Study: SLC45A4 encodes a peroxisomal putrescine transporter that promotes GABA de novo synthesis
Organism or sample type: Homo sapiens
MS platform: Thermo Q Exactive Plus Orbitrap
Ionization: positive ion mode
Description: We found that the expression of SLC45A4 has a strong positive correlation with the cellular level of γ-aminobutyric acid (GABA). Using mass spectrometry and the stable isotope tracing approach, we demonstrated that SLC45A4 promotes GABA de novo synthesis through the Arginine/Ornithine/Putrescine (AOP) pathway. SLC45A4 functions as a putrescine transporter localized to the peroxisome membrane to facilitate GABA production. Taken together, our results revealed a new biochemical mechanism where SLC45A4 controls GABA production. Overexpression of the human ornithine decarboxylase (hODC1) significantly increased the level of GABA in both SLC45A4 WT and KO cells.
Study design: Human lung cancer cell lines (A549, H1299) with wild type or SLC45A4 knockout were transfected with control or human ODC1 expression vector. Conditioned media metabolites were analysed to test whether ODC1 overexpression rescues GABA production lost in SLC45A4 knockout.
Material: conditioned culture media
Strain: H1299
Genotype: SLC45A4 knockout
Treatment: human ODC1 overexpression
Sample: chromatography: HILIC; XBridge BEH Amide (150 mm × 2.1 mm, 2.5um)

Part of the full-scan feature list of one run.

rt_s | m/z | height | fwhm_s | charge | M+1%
3 | 87.092 | 4.4e6 | 8 | 1 | 5
5 | 118.123 | 1.9e6 | 20 | - | -
5 | 137.108 | 8.6e5 | 7 | 1 | 9
5 | 141.139 | 2.9e6 | 11 | 1 | 9
5 | 142.134 | 3.8e5 | 9 | 1 | 10
6 | 113.108 | 2.2e6 | 11 | - | -
6 | 156.150 | 9.0e5 | 12 | 1 | 10
6 | 128.119 | 4.7e6 | 8 | 1 | 7
6 | 85.077 | 1.7e6 | 8 | - | -
7 | 169.170 | 1.1e6 | 13 | - | -
7 | 114.103 | 4.9e5 | 25 | - | -
8 | 115.123 | 1.9e6 | 16 | 1 | 7
8 | 145.170 | 1.9e6 | 18 | - | -
8 | 154.134 | 3.8e5 | 11 | - | -
8 | 167.154 | 2.6e6 | 16 | 1 | 11
8 | 185.165 | 7.1e5 | 16 | 1 | 12
8 | 184.181 | 4.5e5 | 15 | - | -
8 | 129.103 | 4.1e5 | 21 | - | -
8 | 73.077 | 4.1e5 | 18 | - | -
9 | 111.092 | 6.6e6 | 14 | 1 | 7
9 | 127.123 | 4.3e5 | 16 | - | -
9 | 100.113 | 1.7e6 | 16 | 1 | 7
9 | 144.138 | 6.7e5 | 16 | - | -
9 | 155.154 | 4.6e5 | 13 | - | -
10 | 195.161 | 5.9e5 | 20 | 1 | 12
10 | 143.154 | 4.9e5 | 19 | 1 | 9
10 | 170.129 | 3.6e5 | 13 | 1 | 10
10 | 183.149 | 3.1e5 | 16 | - | -
12 | 126.103 | 6.5e5 | 16 | 1 | 5
12 | 125.108 | 3.1e5 | 33 | - | -
12 | 72.082 | 2.8e5 | 24 | - | -
13 | 155.118 | 6.3e5 | 11 | 1 | 9
13 | 139.123 | 5.4e6 | 13 | - | -
14 | 140.126 | 4.5e5 | 13 | - | -
15 | 174.160 | 2.9e5 | 15 | - | -
19 | 223.192 | 3.0e5 | 18 | 1 | 14
20 | 134.118 | 1.5e6 | 30 | 1 | 6
20 | 116.107 | 6.4e5 | 34 | - | -
23 | 90.092 | 3.1e5 | 31 | - | -
68 | 391.285 | 2.7e5 | 11 | 1 | 25
